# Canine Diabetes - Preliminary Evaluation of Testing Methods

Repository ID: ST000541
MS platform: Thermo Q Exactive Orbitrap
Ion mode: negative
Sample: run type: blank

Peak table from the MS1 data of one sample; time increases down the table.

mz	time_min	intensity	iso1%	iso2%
90.9800	12.77	3.8e4	-	-
351.2304	12.77	3.5e4	-	-
116.8953	12.77	2.9e4	-	-
215.8768	12.77	2.5e4	-	-
383.2415	12.78	7.2e4	26	-
349.0547	12.79	3.1e4	-	-
396.0004	12.80	6.0e4	34	25
413.0026	12.80	3.0e4	-	-
359.0841	12.80	3.0e4	36	-
100.9265	12.80	3.4e4	-	-
305.1757	12.81	2.9e4	-	-
183.1389	12.82	3.8e4	-	-
213.8798	12.82	5.2e4	-	-
526.2938	12.83	6.2e4	31	-
297.1705	12.83	2.5e4	-	-
113.0174	12.84	2.5e4	-	-
335.0512	12.85	4.2e4	-	-
90.9807	12.86	3.3e4	-	-
238.0721	12.86	3.1e4	-	-
283.0611	12.87	2.7e4	-	-
117.9131	12.89	2.4e4	-	-
249.1494	12.90	7.3e4	21	-
214.0508	12.90	5.4e4	-	-
229.1807	12.91	4.2e4	-	-
90.9798	12.92	3.7e4	-	-
116.8947	12.92	3.6e4	-	-
147.0675	12.92	3.0e4	-	-
191.0574	12.92	2.9e4	-	-
147.9469	12.93	2.6e4	-	-
249.1131	12.94	1.4e5	19	-
263.1651	12.94	1.4e5	17	-
89.0240	12.94	1.1e5	-	-
285.2070	12.95	8.6e4	17	-
120.9077	12.95	5.1e4	-	-
415.1786	12.95	5.0e4	36	42
451.2289	12.95	4.2e4	-	-
373.2125	12.95	3.8e4	-	-
351.2305	12.96	1.3e5	21	39
116.7949	12.96	2.6e4	-	-
90.9115	12.96	2.4e4	-	-
614.3464	12.97	3.4e4	40	-
166.8945	12.97	2.7e4	-	-
526.2938	12.98	5.0e4	-	-
91.0939	12.98	2.7e4	-	-
164.8972	12.98	6.8e4	-	-
150.8895	12.98	3.1e4	-	-
528.0984	12.99	2.9e4	-	-
341.1603	12.99	2.5e4	-	-
363.1424	13.00	2.8e4	-	-
90.9802	13.01	3.8e4	-	-
121.9047	13.02	1.3e5	-	-
243.1964	13.02	4.1e4	-	-
101.9410	13.02	5.8e4	-	-
117.9200	13.04	3.5e4	-	-
223.9088	13.05	3.0e4	-	-
117.0607	13.05	2.9e4	-	-
91.0939	13.05	2.5e4	-	-
174.9260	13.07	7.3e4	-	-
116.9624	13.07	4.6e4	-	-
175.9243	13.07	2.4e4	-	-
229.1808	13.07	2.8e4	-	-
118.9236	13.08	1.1e5	-	-
313.2383	13.10	9.0e4	23	-
130.9360	13.11	5.0e4	-	-
266.1511	13.12	5.4e4	-	-
116.8948	13.12	4.9e4	-	-
339.1809	13.13	3.8e4	-	-
127.9420	13.14	2.8e4	-	-
85.9460	13.14	2.5e4	-	-
361.1630	13.14	6.6e4	26	-
271.2278	13.16	3.1e4	-	-
117.9200	13.17	4.0e4	-	-
347.1993	13.17	2.4e4	-	-
371.2436	13.18	3.6e4	33	-
297.1528	13.18	1.2e5	-	-
172.0629	13.18	2.7e4	-	-
266.1032	13.19	9.5e4	14	-
117.0599	13.19	3.8e4	-	-
91.0936	13.19	2.7e4	-	-
223.1338	13.20	3.0e4	-	-
90.9119	13.20	2.5e4	-	-
116.7955	13.20	3.6e4	-	-
116.9617	13.20	5.5e4	-	-
112.9986	13.21	1.2e5	-	-
257.9190	13.21	3.7e4	-	-
117.0628	13.21	2.5e4	-	-
138.0673	13.23	3.7e4	-	-
140.0466	13.23	3.2e4	-	-
104.0251	13.23	2.9e4	-	-
80.0250	13.23	2.9e4	-	-
152.0465	13.23	2.6e4	-	-
377.1060	13.23	5.3e4	27	-
345.1679	13.23	3.3e4	-	-
425.1117	13.23	2.8e4	-	-
413.1559	13.23	2.6e4	-	-
406.1087	13.24	3.5e4	-	-
96.9693	13.25	1.3e5	-	-
90.9800	13.25	3.7e4	-	-
91.0296	13.25	6.4e4	-	-
277.1446	13.25	3.4e4	-	-
347.1992	13.26	4.2e4	-	-
186.0784	13.26	2.7e4	-	-
152.9254	13.26	2.4e4	-	-
313.2384	13.27	1.1e5	19	-
239.0678	13.27	5.3e4	-	-
147.0675	13.27	2.8e4	-	-
271.2278	13.28	6.9e4	25	-
82.0294	13.29	3.2e4	-	-
117.9133	13.29	2.4e4	-	-
90.9815	13.30	3.2e4	-	-
229.1809	13.30	2.5e4	-	-
308.0752	13.31	2.6e4	-	-
116.7955	13.31	2.5e4	-	-
90.9332	13.31	9.5e4	-	-
363.8761	13.31	2.8e4	-	-
311.2228	13.33	2.7e4	-	-
328.9036	13.34	6.3e4	-	-
96.9693	13.34	1.2e5	-	-
271.0642	13.34	9.3e4	17	-
300.0669	13.34	7.2e4	24	-
290.0383	13.34	4.8e4	-	-
528.3097	13.35	2.9e4	-	-
246.8862	13.36	6.9e4	-	-
229.9371	13.36	2.7e4	-	-
137.8982	13.36	5.1e4	-	-
87.0083	13.37	1.4e5	-	-
118.9236	13.37	1.0e5	-	-
171.9317	13.37	3.8e4	-	-
271.2279	13.37	3.4e4	-	-
187.9418	13.38	1.1e5	-	-
250.8873	13.38	2.7e4	-	-
96.9693	13.38	1.3e5	-	-
90.9331	13.39	9.7e4	-	-
134.0725	13.39	2.9e4	-	-
191.0573	13.39	2.7e4	-	-
117.0596	13.40	2.5e4	-	-
116.7958	13.41	3.4e4	-	-
96.9693	13.42	1.2e5	-	-
321.1740	13.42	2.4e4	-	-
299.2227	13.42	5.1e4	-	-
566.3461	13.42	3.8e4	-	-
112.9986	13.44	1.4e5	-	-
240.9108	13.44	3.5e4	-	-
158.0470	13.44	2.5e4	-	-
87.0083	13.44	1.5e5	-	-
116.9636	13.44	6.2e4	-	-
154.8687	13.45	2.7e4	-	-
416.3382	13.46	3.5e4	-	-
269.1310	13.46	1.4e5	-	-
116.8947	13.47	7.0e4	-	-
80.0249	13.48	2.7e4	-	-
271.2278	13.49	3.4e4	-	-
88.9876	13.51	5.0e4	-	-
198.0785	13.51	2.4e4	-	-
309.1739	13.51	1.1e5	-	-
816.5302	13.51	3.0e4	-	-
98.9389	13.52	1.4e5	-	-
172.0629	13.52	2.7e4	-	-
148.0516	13.53	7.4e4	-	-
116.8964	13.53	6.6e4	-	-
149.0467	13.53	5.3e4	-	-
150.0671	13.53	4.4e4	-	-
138.0672	13.53	4.1e4	-	-
147.0675	13.53	3.6e4	-	-
175.0624	13.53	3.6e4	-	-
121.0406	13.53	3.3e4	-	-
134.0724	13.53	3.1e4	-	-
177.0782	13.53	2.8e4	-	-
126.0310	13.53	2.6e4	-	-
124.0278	13.53	2.4e4	-	-
135.9026	13.53	3.3e4	-	-
186.0785	13.53	3.3e4	-	-
191.0573	13.53	2.6e4	-	-
345.1316	13.54	8.9e4	-	-
117.0605	13.54	2.8e4	-	-
80.0249	13.54	2.5e4	-	-
540.3305	13.55	3.7e4	-	-
221.1546	13.56	2.7e4	-	-
82.0294	13.56	3.6e4	-	-
193.9327	13.58	3.4e4	-	-
270.1346	13.58	2.7e4	-	-
96.9693	13.59	1.2e5	-	-
221.9029	13.59	2.8e4	-	-
164.0465	13.59	3.0e4	-	-
116.9614	13.60	8.2e4	-	-
179.9026	13.60	3.0e4	-	-
330.8992	13.60	2.6e4	-	-
269.2122	13.60	2.5e4	-	-
112.9986	13.61	1.4e5	-	-
229.0092	13.61	3.7e4	-	-
140.0466	13.62	3.7e4	-	-
134.0723	13.62	3.2e4	-	-
116.7955	13.62	4.1e4	-	-
299.9189	13.63	5.3e4	-	-
801.5479	13.63	2.6e4	-	-
271.2279	13.63	3.7e4	-	-
816.5274	13.64	3.6e4	-	-
117.0603	13.64	4.3e4	-	-
90.9797	13.64	3.5e4	-	-
96.9693	13.64	1.1e5	-	-
353.2002	13.66	6.4e4	-	-
116.9619	13.66	8.0e4	-	-
259.0358	13.66	4.7e4	-	-
94.9247	13.66	2.5e4	-	-
208.0979	13.67	3.2e4	-	-
105.0455	13.68	3.9e4	-	-
313.2385	13.69	6.6e4	12	-
256.0978	13.69	5.7e4	-	-
121.0406	13.69	2.7e4	-	-
134.0724	13.71	3.2e4	-	-
419.3014	13.73	2.7e4	-	-
362.8752	13.75	8.4e4	-	-
112.0154	13.75	3.3e4	-	-
354.8284	13.75	2.4e4	-	-
262.9113	13.76	7.1e4	-	-
88.9876	13.76	3.7e4	-	-
794.5363	13.76	2.6e4	-	-
397.2263	13.76	3.0e4	-	-
312.1718	13.76	6.3e4	-	-
271.2278	13.76	5.2e4	-	-
191.0573	13.76	2.8e4	-	-
816.5309	13.77	2.7e4	-	-
838.5889	13.77	2.4e4	-	-
845.5617	13.77	2.5e4	-	-
145.9416	13.77	1.3e5	-	-
117.0605	13.77	5.3e4	-	-
116.7987	13.78	3.5e4	-	-
222.0772	13.78	5.6e4	-	-
232.9322	13.79	5.6e4	-	-
116.7950	13.79	4.6e4	-	-
285.2435	13.80	2.6e4	-	-
812.5781	13.81	2.5e4	-	-
135.9026	13.82	2.8e4	-	-
80.0249	13.83	3.4e4	-	-
90.9815	13.83	2.9e4	-	-
265.1477	13.84	2.9e4	-	-
119.9242	13.85	3.5e4	-	-
113.0355	13.86	3.9e4	-	-
419.3017	13.87	2.6e4	-	-
553.1318	13.87	3.9e4	-	-
103.9369	13.87	2.8e4	-	-
116.9616	13.87	1.0e5	-	-
118.9233	13.88	5.6e4	-	-
116.7988	13.88	3.2e4	-	-
313.2384	13.88	5.0e4	-	-
124.0276	13.88	3.3e4	-	-
117.0614	13.89	5.5e4	-	-
104.0252	13.89	4.8e4	-	-
150.0671	13.89	4.6e4	-	-
90.0094	13.89	3.7e4	-	-
433.1023	13.89	4.4e4	36	17
211.0462	13.89	4.3e4	-	-
167.0374	13.89	4.3e4	-	-
158.0471	13.89	2.6e4	-	-
130.8779	13.89	2.5e4	-	-
423.0740	13.90	3.0e4	-	-
166.0397	13.90	5.3e4	-	-
387.0971	13.90	3.2e4	-	-
116.7952	13.90	5.1e4	-	-
297.2430	13.90	4.6e4	-	-
354.8284	13.90	2.4e4	-	-
243.1965	13.91	3.8e4	-	-
145.9313	13.91	2.4e4	-	-
112.9986	13.93	1.1e5	-	-
233.1545	13.93	3.9e4	-	-
117.0601	13.94	6.0e4	-	-
236.0926	13.94	3.0e4	-	-
811.5705	13.94	2.6e4	-	-
271.2278	13.96	4.8e4	-	-
267.1600	13.97	3.7e4	-	-
257.1312	13.98	4.0e4	-	-
140.0466	13.98	4.0e4	-	-
94.9804	13.99	3.5e4	-	-
90.9799	13.99	3.4e4	-	-
162.0673	13.99	2.8e4	-	-
194.9735	14.00	2.5e4	-	-
212.9107	14.00	1.2e5	-	-
291.1600	14.00	8.0e4	-	-
843.5510	14.01	2.6e4	-	-
127.0513	14.03	3.3e4	-	-
96.9693	14.03	8.6e4	-	-
116.7951	14.03	5.0e4	-	-
186.0784	14.03	4.5e4	-	-
191.0574	14.03	2.8e4	-	-
117.0604	14.03	5.2e4	-	-
82.0294	14.03	3.4e4	-	-
116.8967	14.05	8.9e4	-	-
108.0202	14.05	5.9e4	-	-
184.0630	14.05	2.9e4	-	-
121.0406	14.05	2.8e4	-	-
158.0472	14.05	3.0e4	-	-
313.0788	14.05	2.8e4	-	-
116.9636	14.07	8.7e4	-	-
137.9865	14.07	2.8e4	-	-
83.9300	14.08	2.7e4	-	-
133.0520	14.08	1.4e5	-	-
134.0360	14.08	1.4e5	-	-
159.0674	14.08	6.0e4	-	-
143.0363	14.08	5.1e4	-	-
186.0784	14.08	5.0e4	-	-
113.0355	14.08	4.5e4	-	-
191.0572	14.08	4.5e4	-	-
194.9736	14.08	3.0e4	-	-
108.0397	14.08	2.8e4	-	-
216.0889	14.08	2.6e4	-	-
221.9030	14.09	2.6e4	-	-
794.5360	14.09	2.8e4	-	-
257.8580	14.09	5.2e4	-	-
173.0825	14.09	2.5e4	-	-
239.0593	14.10	4.4e4	-	-
818.5406	14.11	3.1e4	-	-
747.5654	14.11	9.2e4	44	-
200.8509	14.12	2.7e4	-	-
247.1701	14.12	5.8e4	-	-
152.0464	14.12	2.8e4	-	-
837.5845	14.12	2.7e4	-	-
299.2589	14.13	9.1e4	23	-
90.9807	14.13	3.5e4	-	-
175.0624	14.15	5.3e4	-	-
191.0573	14.15	3.5e4	-	-
97.0405	14.15	3.0e4	-	-
163.0625	14.15	1.5e5	-	-
116.8947	14.15	1.2e5	-	-
148.0516	14.15	1.1e5	-	-
120.9965	14.15	9.4e4	-	-
108.0202	14.15	6.1e4	-	-
117.0628	14.15	5.7e4	-	-
116.7983	14.15	5.1e4	-	-
147.0675	14.15	4.7e4	-	-
164.0465	14.15	3.5e4	-	-
162.0673	14.15	2.8e4	-	-
187.0623	14.15	2.7e4	-	-
202.0732	14.15	2.5e4	-	-
361.2051	14.16	1.4e5	23	-
112.9986	14.16	1.3e5	-	-
117.0598	14.16	6.7e4	-	-
171.0674	14.16	6.5e4	-	-
159.0674	14.16	4.5e4	-	-
135.0311	14.16	3.0e4	-	-
189.0781	14.16	2.6e4	-	-
121.0406	14.16	2.6e4	-	-
177.0781	14.16	2.6e4	-	-
134.0724	14.16	3.6e4	-	-
205.9371	14.16	2.9e4	-	-
90.0093	14.16	2.8e4	-	-
128.0354	14.16	2.6e4	-	-
838.5911	14.17	2.6e4	-	-
116.7954	14.17	6.8e4	-	-
116.9621	14.18	1.2e5	9	-
271.2277	14.19	8.2e4	21	-
147.9268	14.19	7.4e4	-	-
164.0465	14.19	3.8e4	-	-
116.8951	14.20	1.2e5	-	-
90.9806	14.20	3.3e4	-	-
738.5085	14.20	3.0e4	-	-
838.5683	14.20	2.8e4	-	-
138.0672	14.21	7.1e4	-	-
186.0782	14.21	6.0e4	-	-
95.0248	14.21	4.8e4	-	-
172.0628	14.21	4.5e4	-	-
140.0467	14.21	4.4e4	-	-
177.0780	14.21	3.9e4	-	-
104.0251	14.21	3.9e4	-	-
121.0406	14.21	3.8e4	-	-
82.0294	14.21	3.7e4	-	-
160.0627	14.21	3.2e4	-	-
173.0826	14.21	3.2e4	-	-
145.9313	14.21	3.2e4	-	-
80.0249	14.21	3.2e4	-	-
190.0734	14.21	3.0e4	-	-
110.0440	14.21	2.8e4	-	-
846.5624	14.21	2.7e4	-	-
152.9254	14.21	2.5e4	-	-
146.0361	14.21	2.5e4	-	-
146.0550	14.21	2.4e4	-	-
116.9619	14.22	1.2e5	-	-
284.8414	14.22	2.9e4	-	-
112.9987	14.22	1.1e5	-	-
155.8656	14.22	1.0e5	-	-
794.5364	14.23	2.7e4	-	-
894.5462	14.23	7.8e4	-	-
871.5528	14.24	3.9e4	-	-
265.1266	14.24	2.9e4	-	-
135.9026	14.24	3.1e4	-	-
199.8508	14.25	1.1e5	-	-
838.5885	14.25	3.2e4	-	-
117.0628	14.25	3.8e4	-	-
172.0629	14.26	4.8e4	-	-
896.5616	14.26	4.0e4	-	-
202.0733	14.26	3.7e4	-	-
173.0827	14.26	3.7e4	-	-
135.0311	14.26	2.9e4	-	-
190.0733	14.26	2.8e4	-	-
90.9801	14.26	3.3e4	-	-
116.8947	14.27	1.2e5	-	-
162.0673	14.27	3.6e4	-	-
164.0465	14.27	3.9e4	-	-
124.0276	14.27	3.6e4	-	-
198.0783	14.27	3.5e4	-	-
177.0781	14.27	3.4e4	-	-
